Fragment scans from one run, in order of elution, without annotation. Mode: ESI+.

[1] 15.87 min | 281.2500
245.288;1.000|225.268;0.417|221.266;0.150|211.259;0.165|197.239;0.189|193.179;0.144|179.072;0.170|165.199;0.203|155.190;0.149|109.135;0.141

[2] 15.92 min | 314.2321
300.358;0.033|297.945;0.035|297.303;0.676|296.365;1.000|278.211;0.027|256.308;0.030|184.221;0.046|165.181;0.070|150.195;0.028|149.042;0.055

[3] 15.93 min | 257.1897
240.216;0.072|239.274;1.000|221.264;0.146|215.145;0.309|201.184;0.272|197.185;0.201|187.159;0.185|173.221;0.095|161.182;0.044|155.191;0.046

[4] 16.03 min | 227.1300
209.182;0.379|191.238;0.100|183.129;0.054|165.169;1.000|163.137;0.035|147.170;0.028|139.119;0.091|133.093;0.335|121.089;0.070|89.064;0.097

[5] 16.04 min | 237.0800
237.083;0.111|218.161;0.098|195.036;1.000|166.094;0.192|165.091;0.092|152.078;0.134|151.075;0.080|134.978;0.072|116.968;0.536|95.086;0.035

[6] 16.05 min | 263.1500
217.250;0.337|207.217;1.000|205.263;0.344|203.245;0.301|191.208;0.224|179.180;0.414|175.170;0.200|165.163;0.234|149.124;0.281|123.148;0.336

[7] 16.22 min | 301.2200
292.016;0.142|283.306;1.000|264.145;0.270|259.309;0.077|245.149;0.251|231.242;0.077|217.214;0.141|215.219;0.080|175.157;0.081|135.147;0.102

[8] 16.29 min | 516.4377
507.707;0.086|499.465;0.073|498.525;0.118|471.489;0.741|470.812;0.032|457.387;0.435|453.485;0.061|404.459;1.000|377.404;0.477|359.333;0.368

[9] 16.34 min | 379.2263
362.121;0.065|361.439;0.526|334.397;0.036|323.396;0.068|319.363;0.028|309.349;0.039|257.296;0.328|163.202;1.000|149.118;0.096|135.158;0.062

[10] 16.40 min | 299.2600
283.109;0.078|282.337;0.908|281.316;1.000|267.275;0.050|243.237;0.186|241.246;0.139|239.288;0.108|215.100;0.154|177.159;0.151|121.165;0.110

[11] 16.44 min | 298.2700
281.349;1.000|211.240;0.023|200.248;0.120|179.131;0.036

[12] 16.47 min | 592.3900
592.386;0.120|279.222;0.105|278.219;0.116|277.216;0.100|233.188;0.080|165.090;0.097|121.064;0.072|105.043;0.096|104.042;0.225|103.039;1.000

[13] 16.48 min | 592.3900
575.553;0.737|574.585;0.880|463.412;0.588|462.419;1.000|461.428;0.328|322.372;0.229|279.300;0.281|278.349;0.351|236.207;0.214|235.207;0.357

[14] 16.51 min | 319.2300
301.296;1.000|283.328;0.066|277.253;0.057|273.275;0.145|263.199;0.058|217.155;0.244|197.214;0.311|179.228;0.063|149.130;0.059|135.099;0.095

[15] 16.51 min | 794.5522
665.437;0.186|647.427;1.000|629.416;0.063|591.364;0.028|581.380;0.095|563.369;0.783

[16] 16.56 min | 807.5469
749.494;0.126|731.482;0.163|675.421;0.047|665.436;0.297|647.426;1.000|629.414;0.037|591.363;0.046|581.379;0.071|563.369;0.327|545.358;0.023

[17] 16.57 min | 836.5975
749.495;0.095|731.484;0.096|665.437;0.199|647.427;1.000|629.422;0.049|591.367;0.027|581.381;0.050|563.369;0.427|207.998;0.025

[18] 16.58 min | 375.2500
375.250;0.232|332.233;0.045|318.181;0.091|291.194;1.000|274.167;0.038|259.144;0.042|234.123;0.054|208.120;0.020|207.136;0.132|190.110;0.034

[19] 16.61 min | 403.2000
386.358;0.040|385.419;0.429|384.413;0.104|357.391;0.072|356.357;0.037|347.206;1.000|345.399;0.049|343.335;0.033|329.322;0.036|291.216;0.039

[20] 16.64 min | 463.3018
446.338;0.289|445.471;0.843|444.538;0.183|431.525;0.071|427.392;0.091|418.401;0.063|407.367;0.078|406.302;0.065|405.328;1.000|370.755;0.249

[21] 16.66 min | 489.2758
471.265;0.065|415.202;1.000|377.150;0.101|376.243;0.070|359.140;0.827|311.163;0.148|303.077;0.432|283.109;0.097|227.046;0.112|149.059;0.056

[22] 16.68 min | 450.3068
433.435;0.110|432.459;0.213|431.497;0.034|406.332;0.050|405.342;1.000|393.783;0.036|392.423;0.030|387.469;0.026

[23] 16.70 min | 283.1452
264.328;0.245|239.230;0.091|227.209;1.000|212.267;0.095|169.192;0.060|163.199;0.175|151.173;0.219|149.185;0.116|137.181;0.147|125.142;0.092

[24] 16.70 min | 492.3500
474.282;0.063|418.221;0.321|394.325;0.062|393.320;0.060|380.273;0.121|379.268;0.062|364.276;0.813|363.273;1.000|362.159;0.073|140.143;0.074

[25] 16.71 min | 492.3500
474.434;0.361|473.514;0.041|436.388;0.094|418.332;0.067|405.375;0.362|393.414;0.055|380.377;0.116|379.399;0.166|364.381;0.385|363.382;1.000

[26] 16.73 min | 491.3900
491.393;0.324|417.218;0.560|393.320;0.040|379.268;0.056|363.273;1.000|363.170;0.073|361.156;0.449|305.093;0.110|281.195;0.058|209.150;0.086

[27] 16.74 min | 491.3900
474.455;0.025|473.406;1.000|446.472;0.025|435.335;0.261|433.443;0.027|419.360;0.034|417.345;0.234|379.399;0.096|364.250;0.037|363.388;0.726

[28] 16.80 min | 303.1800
285.343;0.269|247.911;0.095|247.012;1.000|219.198;0.128|175.128;0.023|149.165;0.044|135.163;0.061

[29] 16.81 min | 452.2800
435.384;0.111|434.402;1.000|433.451;0.051|407.405;0.085|391.306;0.034|317.349;0.022|312.007;0.020|311.338;0.288

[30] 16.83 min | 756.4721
739.690;1.000|738.864;0.223|697.791;0.048|657.746;0.070|657.037;0.241|644.789;0.087|643.802;0.069|617.723;0.058|531.621;0.068|487.507;0.276

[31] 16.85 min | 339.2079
321.388;0.178|283.919;0.122|283.249;1.000|217.257;0.034

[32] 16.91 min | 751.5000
733.695;0.465|732.736;0.222|650.218;0.058|649.592;1.000|648.658;0.687|647.674;0.122

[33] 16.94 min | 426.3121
409.438;0.764|408.478;1.000|394.461;0.115|391.397;0.122|381.417;0.185|369.364;0.081|363.374;0.264|353.325;0.089|339.295;0.410|260.296;0.085

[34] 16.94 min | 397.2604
379.460;1.000|355.430;0.025|341.413;0.203|283.311;0.032|267.328;0.026|257.238;0.079|247.169;0.025|233.295;0.032|219.250;0.028|149.190;0.175

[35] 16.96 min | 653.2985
635.522;0.118|597.409;1.000|579.350;0.115|541.335;0.191

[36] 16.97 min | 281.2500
225.254;0.640|224.251;0.381|221.177;0.770|207.190;0.806|206.228;0.342|179.175;0.408|167.168;0.314|137.158;1.000|135.107;0.259|121.115;0.272

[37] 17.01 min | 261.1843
243.299;0.809|219.279;0.083|217.226;0.100|205.232;0.376|201.210;0.094|191.161;0.402|187.236;0.076|177.169;1.000|163.193;0.734|149.133;0.693

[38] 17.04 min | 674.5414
674.548;0.166|588.482;0.171|562.416;0.494|520.419;0.106|476.357;1.000|475.350;0.086|459.354;0.085|408.295;0.418|168.102;0.147|140.107;0.056

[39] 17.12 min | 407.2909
389.458;1.000|388.432;0.089|371.454;0.078|361.432;0.136|351.341;0.065|305.319;0.060|304.335;0.043|186.217;0.120|185.230;0.154|169.153;0.193

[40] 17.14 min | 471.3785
462.730;0.155|454.516;0.404|453.527;1.000|452.732;0.180|435.670;0.090|426.495;0.169|416.043;0.106|415.359;0.270|369.428;0.105|349.367;0.113

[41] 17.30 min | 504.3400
445.232;0.080|278.219;0.079|234.193;0.074|166.094;0.078|165.091;0.118|122.068;0.101|121.065;0.197|105.043;0.111|104.042;0.234|103.039;1.000

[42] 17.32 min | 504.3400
487.475;0.138|486.487;0.394|375.300;0.282|374.344;1.000|373.328;0.472|322.373;0.052|236.206;0.043|235.249;0.053|210.179;0.046|209.177;0.063

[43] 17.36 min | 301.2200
283.301;1.000|264.057;0.268|255.302;0.479|245.223;0.419|231.252;0.189|217.206;0.371|201.188;0.186|173.155;0.168|149.137;0.159|135.063;0.203

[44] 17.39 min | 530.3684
513.464;0.151|512.527;0.559|485.484;1.000|472.522;0.132|467.472;0.139|404.358;0.377|403.373;0.160|373.289;0.983|336.387;0.250|209.120;0.139

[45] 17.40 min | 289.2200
271.259;1.000|261.283;0.138|233.186;0.828|231.261;0.219|219.218;0.152|215.228;0.243|203.192;0.178|191.175;0.143|149.118;0.180|135.111;0.188

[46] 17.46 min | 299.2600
299.263;0.212|282.332;0.892|281.311;1.000|264.304;0.244|263.333;0.178|243.214;0.238|241.251;0.057|215.245;0.064|200.200;0.059|115.118;0.063

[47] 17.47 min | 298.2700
282.271;0.024|281.324;1.000|280.316;0.353|263.315;0.287|245.303;0.065

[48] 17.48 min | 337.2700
318.791;0.453|295.335;0.352|291.351;1.000|281.293;0.891|277.349;0.394|263.322;0.538|225.277;0.361|215.232;0.748|163.152;0.381|137.062;0.411

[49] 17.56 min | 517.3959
517.396;0.818|487.398;0.113|461.333;0.091|444.343;0.033|431.336;1.000|390.297;0.028|388.281;0.068|364.281;0.034|363.273;0.089|362.265;0.026

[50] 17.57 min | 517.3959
499.488;0.070|487.582;0.496|461.502;0.241|444.515;0.028|432.201;0.070|431.488;1.000|364.438;0.256|362.419;0.071|360.404;0.020

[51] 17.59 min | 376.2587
359.352;0.125|358.426;1.000|357.425;0.140|344.427;0.049|340.387;0.067|331.305;0.052|320.279;0.103|313.335;0.050|302.292;0.158|293.334;0.354

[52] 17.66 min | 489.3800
474.664;0.035|471.534;0.149|433.486;0.046|383.328;0.050|378.069;0.124|377.425;1.000|293.232;0.047|265.300;0.021|223.243;0.025|105.122;0.021

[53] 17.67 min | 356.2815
341.396;1.000|328.407;0.144|314.390;0.255|312.367;0.136|300.346;0.432|272.338;0.117|269.201;0.913|227.270;0.254|172.220;0.164|151.173;0.104

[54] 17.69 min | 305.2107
248.118;0.184|241.283;0.233|215.237;0.280|213.187;0.149|184.181;0.149|135.158;0.494|123.143;1.000

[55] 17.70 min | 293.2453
275.335;1.000|257.320;0.123|251.285;0.079|237.302;0.171|236.290;0.126|223.278;0.057|221.227;0.180|209.228;0.075|153.194;0.057|149.156;0.086

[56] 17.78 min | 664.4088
646.707;0.074|615.450;1.000|614.131;0.041|608.600;0.330|607.652;0.126|552.536;0.115|551.586;0.176|271.130;0.272|229.155;0.049|157.062;0.315

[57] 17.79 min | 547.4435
547.443;1.000|474.390;0.024|461.382;0.957|444.380;0.037|435.318;0.208|434.372;0.033|393.320;0.102|379.255;0.023|349.258;0.448|281.194;0.025

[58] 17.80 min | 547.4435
530.530;0.071|529.546;0.058|517.580;0.047|474.573;0.031|462.132;0.039|461.530;1.000|435.469;0.396|394.445;0.027|349.358;0.261|282.280;0.035

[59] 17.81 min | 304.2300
304.226;1.000|286.216;0.801|246.185;0.026|191.143;0.016

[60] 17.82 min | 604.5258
604.527;1.000|492.401;0.397|465.389;0.089|464.412;0.011|435.344;0.009|380.276;0.074|353.265;0.056|241.141;0.010|141.146;0.016|140.143;0.396

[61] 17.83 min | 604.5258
587.538;0.031|586.489;0.028|493.231;0.050|492.565;1.000|465.563;0.194|464.568;0.072|380.402;0.137|353.387;0.053|140.143;0.024

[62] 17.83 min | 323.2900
306.213;0.360|278.350;0.217|249.311;0.240|239.242;0.208|209.211;0.606|201.176;0.312|163.203;0.275|137.131;0.215|135.042;0.207|123.151;1.000

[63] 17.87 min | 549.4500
549.455;1.000|437.331;0.068|436.326;0.121|395.331;0.015|394.326;0.068|393.320;0.064|282.200;0.013|281.195;0.036|184.073;0.006|138.128;0.006

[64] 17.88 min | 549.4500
531.590;0.024|463.544;0.089|462.551;0.161|437.454;0.386|436.490;1.000|393.485;0.203|350.426;0.043|349.397;0.023|282.306;0.048|281.301;0.119

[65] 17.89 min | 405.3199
390.392;0.284|387.425;0.644|386.473;0.103|347.372;0.095|333.377;0.295|331.346;0.237|303.282;0.163|279.214;0.091|251.877;0.102|251.269;1.000

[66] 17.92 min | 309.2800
225.280;0.617|221.268;0.439|198.210;0.229|168.997;0.287|151.181;0.954|141.143;0.316|139.068;0.363|137.108;0.498|127.158;0.242|109.150;1.000

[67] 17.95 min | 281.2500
246.079;0.338|197.229;0.502|193.190;0.351|181.231;0.630|180.231;0.426|179.203;0.630|151.196;0.685|123.161;1.000|121.157;0.340|111.152;0.539

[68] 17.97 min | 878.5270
861.950;0.214|843.729;1.000|842.904;0.276|801.709;0.099|766.807;0.112|499.286;0.171|457.508;0.100|385.112;0.308|384.115;0.102|271.120;0.965

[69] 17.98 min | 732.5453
221.138;0.032|184.073;0.684|177.112;0.250|140.143;0.040|133.086;1.000|131.070;0.058|117.091;0.152|111.117;0.039|99.117;0.035|97.101;0.050

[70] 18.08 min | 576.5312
576.532;1.000|464.406;0.300|463.372;0.007|437.395;0.098|407.319;0.008|352.281;0.053|325.270;0.031|140.143;0.276

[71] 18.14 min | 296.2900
268.317;0.340|262.226;0.151|239.166;0.233|238.068;0.115|194.073;0.135|171.212;0.179|170.203;1.000|165.202;0.171|155.168;0.103|140.100;0.105

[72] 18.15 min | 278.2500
208.145;0.038|207.000;0.023|206.142;0.058|177.222;0.025|166.968;0.038|166.190;0.264|152.195;0.126|147.145;0.030|141.179;0.646|127.135;1.000

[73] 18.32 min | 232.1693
222.948;0.238|215.175;1.000|214.241;0.995|204.196;0.339|161.135;0.399|158.098;0.270|156.167;0.399|150.983;0.302|150.126;0.273|110.116;0.400

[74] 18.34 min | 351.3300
295.325;0.665|223.268;0.213|219.219;0.230|209.256;0.231|163.197;0.184|151.198;1.000|149.133;0.393|137.120;0.226|127.101;0.163|109.142;0.722

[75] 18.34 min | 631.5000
631.500;1.000|559.456;0.086|545.440;0.499|519.375;0.347|477.378;0.812|459.367;0.106|433.315;0.491|365.253;0.273|140.143;0.120|140.107;0.079

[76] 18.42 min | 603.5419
603.542;0.859|491.417;0.431|464.406;0.164|379.292;0.208|352.281;0.089|240.156;0.094|140.143;1.000

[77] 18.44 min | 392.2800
376.052;0.054|375.391;1.000|374.450;0.264|308.342;0.023|291.293;0.124

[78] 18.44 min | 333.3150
315.345;1.000|287.289;0.137|277.316;0.122|211.186;0.401|205.242;0.092|193.177;0.215|191.231;0.214|151.173;0.211|149.151;0.127|109.106;0.195

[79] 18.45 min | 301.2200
291.872;0.084|283.352;1.000|264.066;0.200|259.274;0.126|255.287;0.198|245.232;0.370|243.196;0.177|215.275;0.077|179.188;0.274|149.134;0.317

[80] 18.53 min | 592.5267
575.514;0.082|574.594;0.108|545.710;0.050|534.479;0.173|488.585;0.068|481.248;0.052|480.531;1.000|453.488;0.266|437.474;0.098|368.370;0.060

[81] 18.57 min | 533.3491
516.522;0.333|515.573;1.000|514.747;0.195|501.506;0.115|489.516;0.092|488.567;0.267|477.453;0.182|476.526;0.110|475.532;0.275|473.575;0.225

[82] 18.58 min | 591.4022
574.646;0.146|573.644;0.151|555.827;0.023|533.559;1.000|532.740;0.084|531.456;0.049|528.490;0.028|515.626;0.031|479.654;0.133|478.561;0.182

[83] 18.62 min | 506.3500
394.328;0.169|365.268;1.000|306.278;0.024|265.179;0.254|255.231;0.159|135.080;0.056|133.086;0.042|95.085;0.023

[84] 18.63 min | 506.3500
498.012;0.387|490.472;0.021|489.547;1.000|488.741;0.147|487.736;0.027|366.688;0.037|265.327;0.026

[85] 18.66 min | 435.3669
379.377;0.191|324.112;0.120|323.398;1.000

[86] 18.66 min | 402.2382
385.427;0.248|367.432;0.112|365.416;0.081|341.391;0.065|319.780;0.049|318.395;1.000|300.368;0.052|245.214;0.063|231.089;0.047|149.060;0.068

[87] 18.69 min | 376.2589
359.432;0.064|358.383;1.000|334.315;0.074|320.318;0.113|319.357;0.075|318.328;0.067|302.219;0.113|293.243;0.306|292.233;0.327|291.281;0.106

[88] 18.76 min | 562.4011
553.744;0.116|545.561;0.176|544.562;0.441|543.652;0.106|517.582;0.045|505.613;0.081|504.559;0.045|495.709;0.119|476.499;0.125|450.502;1.000

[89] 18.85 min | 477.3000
459.561;0.122|458.520;0.022|421.425;1.000|420.451;0.486|419.391;0.073|365.359;0.091|364.373;0.069

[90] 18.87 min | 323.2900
267.241;1.000|223.239;0.105|221.256;0.113|201.196;0.182|195.203;0.169|191.245;0.179|169.198;0.171|151.195;0.188|137.153;0.144|109.134;0.228

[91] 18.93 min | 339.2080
320.233;0.106|294.330;0.095|283.226;1.000|269.249;0.407|255.311;0.209|247.313;0.205|217.221;0.355|195.208;0.170|149.192;0.267|127.161;0.194

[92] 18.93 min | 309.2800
292.341;0.053|291.351;1.000|253.193;0.190|252.241;0.051|207.208;0.035|179.202;0.038|177.203;0.057|163.126;0.047|149.189;0.092|109.127;0.100

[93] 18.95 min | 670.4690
659.555;0.160|653.624;0.780|652.751;0.550|625.555;0.162|612.576;0.262|607.571;0.273|558.591;0.413|557.584;0.205|196.175;1.000|195.062;0.757

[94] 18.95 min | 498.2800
498.281;1.000|442.219;0.094|441.215;0.131|186.077;0.016|185.077;0.022|184.073;0.059

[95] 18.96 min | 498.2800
481.563;0.037|480.541;0.343|479.560;0.326|453.508;0.020|442.432;0.384|441.421;1.000|186.127;0.068|185.168;0.177|184.156;0.368

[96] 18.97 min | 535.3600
526.476;0.071|517.526;0.445|516.602;0.100|503.557;0.059|490.577;0.065|479.400;0.103|477.471;0.151|476.465;0.150|475.407;1.000|423.432;0.098

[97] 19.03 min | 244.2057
227.210;1.000|209.158;0.580|184.187;0.218|181.173;0.070|150.148;0.067|148.080;0.057|139.173;0.078|137.079;0.074|135.099;0.074|121.145;0.066

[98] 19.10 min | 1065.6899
1048.962;1.000|1047.906;0.553|1034.620;0.303|1033.904;0.318|1005.855;0.331|911.047;0.339|828.252;0.220|590.556;0.315|519.704;0.225|255.307;0.276

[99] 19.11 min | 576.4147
559.631;0.406|558.639;0.674|557.725;0.145|548.670;0.371|531.529;0.063|518.584;0.076|517.558;0.060|502.611;0.176|477.503;0.127|464.529;1.000

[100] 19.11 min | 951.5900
421.238;0.107|420.236;0.260|419.234;0.195|365.177;0.344|364.174;1.000|363.171;0.905|308.111;0.180|307.108;0.219|255.230;0.062|251.046;0.050

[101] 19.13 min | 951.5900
477.456;0.565|476.455;1.000|475.465;0.592|421.340;0.214|420.381;0.514|419.352;0.440|365.289;0.164|364.280;0.466|363.263;0.486|307.207;0.120

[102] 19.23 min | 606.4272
589.630;0.612|588.632;1.000|587.699;0.197|561.601;0.149|549.803;0.168|548.633;0.156|494.563;0.840|492.708;0.166|478.564;0.159|184.059;0.157

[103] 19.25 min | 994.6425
976.684;0.069|959.844;0.050|958.925;0.022|936.958;0.026|882.893;0.042|832.919;0.021|520.426;1.000|519.449;0.889|499.599;0.024|461.459;0.023

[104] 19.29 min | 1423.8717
1339.249;0.343|1337.332;0.364|1262.103;0.452|1210.056;0.381|1169.968;0.393|1076.040;0.254|950.733;0.473|950.107;0.967|948.932;1.000|536.406;0.233

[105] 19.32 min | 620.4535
609.397;0.093|603.689;0.163|602.638;0.491|575.605;0.131|565.420;0.307|562.610;0.166|560.633;0.156|522.608;0.160|508.507;1.000|507.729;0.086

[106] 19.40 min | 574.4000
462.380;0.029|435.380;0.027|363.171;0.028|277.216;0.046|184.073;0.086|140.143;0.043|100.112;1.000

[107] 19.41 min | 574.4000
557.547;0.516|556.580;0.128|518.402;0.085|517.383;0.094|514.509;0.070|513.436;0.078|475.463;1.000|462.545;0.359|461.513;0.076|435.510;0.207

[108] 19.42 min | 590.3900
573.594;0.860|572.631;0.364|506.612;0.151|488.540;0.564|478.555;0.594|477.560;1.000|476.580;0.333|451.483;0.209|450.552;0.535|358.360;0.254

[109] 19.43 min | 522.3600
505.513;0.029|504.613;0.100|503.583;0.031|477.528;1.000|476.560;0.296|422.518;0.044|420.446;0.063|184.128;0.024

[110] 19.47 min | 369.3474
351.410;1.000|350.740;0.075|327.348;0.240|322.382;0.084|321.372;0.073|313.359;0.204|247.206;0.106|243.237;0.070|213.255;0.080|197.253;0.128

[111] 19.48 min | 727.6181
710.678;0.095|709.682;0.078|615.709;0.534|614.833;0.032|589.520;0.063|588.663;1.000|573.670;0.039|476.536;0.213|322.371;0.024|253.281;0.024

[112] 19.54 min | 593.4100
581.653;0.093|576.567;0.075|575.642;0.332|557.729;0.055|537.510;0.051|535.571;1.000|534.713;0.262|533.572;0.112|481.511;0.077|480.572;0.127

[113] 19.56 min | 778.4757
761.724;0.096|760.747;0.203|729.518;1.000|687.578;0.097|666.691;0.090|665.690;0.182|385.200;0.147|271.225;0.931|229.174;0.149|157.098;0.819

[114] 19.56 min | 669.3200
654.525;0.531|653.521;0.837|609.468;0.244|597.504;0.467|596.499;0.814|557.425;0.288|556.422;0.259|195.036;0.318|184.074;0.330|140.143;1.000

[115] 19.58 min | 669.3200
654.716;0.167|653.704;0.322|651.695;0.208|650.827;0.106|609.732;0.105|596.737;0.193|557.618;0.334|556.698;0.235|514.684;0.109|195.078;1.000

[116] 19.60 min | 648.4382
631.649;0.114|630.767;0.516|588.586;0.076|561.696;0.086|536.620;0.757|535.626;1.000|534.599;0.231|492.598;0.258|491.662;0.075|184.199;0.677

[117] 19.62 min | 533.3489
525.064;0.284|516.775;0.323|504.373;0.192|501.528;0.222|488.685;0.210|477.463;1.000|476.465;0.174|421.459;0.432|363.396;0.250|267.182;0.165

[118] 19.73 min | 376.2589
360.197;0.038|359.433;0.165|358.397;1.000|334.397;0.073|320.392;0.062|319.710;0.082|318.396;0.047|303.329;0.062|250.300;0.037|218.004;0.045

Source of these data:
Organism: Homo sapiens
Mass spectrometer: LTQ Orbitrap Velos
Run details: method: lipidomics LC-MS/MS positive mode, HSS T3 column, LTQ Orbitrap Velos; time: 12 h; material: primary human airway epithelial cells; treatment: mock infection
Data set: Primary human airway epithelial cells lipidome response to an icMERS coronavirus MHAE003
